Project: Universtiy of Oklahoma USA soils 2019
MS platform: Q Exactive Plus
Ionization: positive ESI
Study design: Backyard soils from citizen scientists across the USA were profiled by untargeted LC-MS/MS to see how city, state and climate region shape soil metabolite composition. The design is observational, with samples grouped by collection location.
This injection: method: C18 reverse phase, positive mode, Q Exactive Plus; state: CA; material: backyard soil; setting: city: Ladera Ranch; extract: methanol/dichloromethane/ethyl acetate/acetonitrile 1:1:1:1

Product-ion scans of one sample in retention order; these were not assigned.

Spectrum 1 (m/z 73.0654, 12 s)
# large [> 33 %]
71.030
# medium [8–33 %]
55.935 55.055 56.050 62.024 73.065

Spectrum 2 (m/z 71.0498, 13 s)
# large [> 33 %]
56.965 71.050
# medium [8–33 %]
58.961
# small [≤ 8 %]
54.035

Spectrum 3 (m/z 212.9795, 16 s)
# large [> 33 %]
83.022
# medium [8–33 %]
82.945 170.943 98.987 116.997 114.066
# small [≤ 8 %]
152.933 152.973 135.008 177.029 84.960 74.931 170.958 159.019 56.965

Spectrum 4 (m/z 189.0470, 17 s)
# large [> 33 %]
147.025 119.030
# medium [8–33 %]
161.052 137.041 165.036 101.020 129.014 118.046
# small [≤ 8 %]
179.062 170.041 84.960 174.984 120.965 87.957 175.000

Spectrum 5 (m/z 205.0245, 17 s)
# large [> 33 %]
84.960 163.002 144.992 98.987
# medium [8–33 %]
116.997 135.008 102.970 56.965
# small [≤ 8 %]
101.986 181.013

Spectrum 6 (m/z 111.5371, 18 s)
# large [> 33 %]
77.013 68.008 56.965
# medium [8–33 %]
86.018 61.040 88.005 89.002 97.010
# small [≤ 8 %]
98.007 83.061

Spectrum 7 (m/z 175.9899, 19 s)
# large [> 33 %]
84.960 116.997 125.003 135.008 98.987 74.931 106.992 152.938 152.974 97.008
# medium [8–33 %]
93.902 56.966 158.002 163.002 102.971 170.984 134.928 78.998 153.016 144.992 92.901 151.939 134.887
# small [≤ 8 %]
153.045 170.949 148.018 70.977 134.963

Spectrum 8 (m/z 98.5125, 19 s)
# large [> 33 %]
56.965
# medium [8–33 %]
87.004
# small [≤ 8 %]
72.938 77.999

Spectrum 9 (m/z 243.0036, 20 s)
# large [> 33 %]
116.997 98.987 215.009 233.019 135.008 84.960
# medium [8–33 %]
56.965 210.939 83.022 203.931 201.992
# small [≤ 8 %]
153.017 220.002 201.934 182.902 232.937 196.998 194.926

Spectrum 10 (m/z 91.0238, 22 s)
# large [> 33 %]
56.966
# medium [8–33 %]
77.013 79.018 68.008 86.018
# small [≤ 8 %]
88.024 61.040 70.013

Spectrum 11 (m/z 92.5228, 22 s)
# large [> 33 %]
60.958
# medium [8–33 %]
81.015 79.010
# small [≤ 8 %]
90.020 59.962 56.965 70.004

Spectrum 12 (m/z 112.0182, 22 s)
# large [> 33 %]
77.013 89.002 98.008 56.965 68.008
# medium [8–33 %]
86.018 61.040 70.942
# small [≤ 8 %]
84.081 88.953 97.010 79.997 88.005
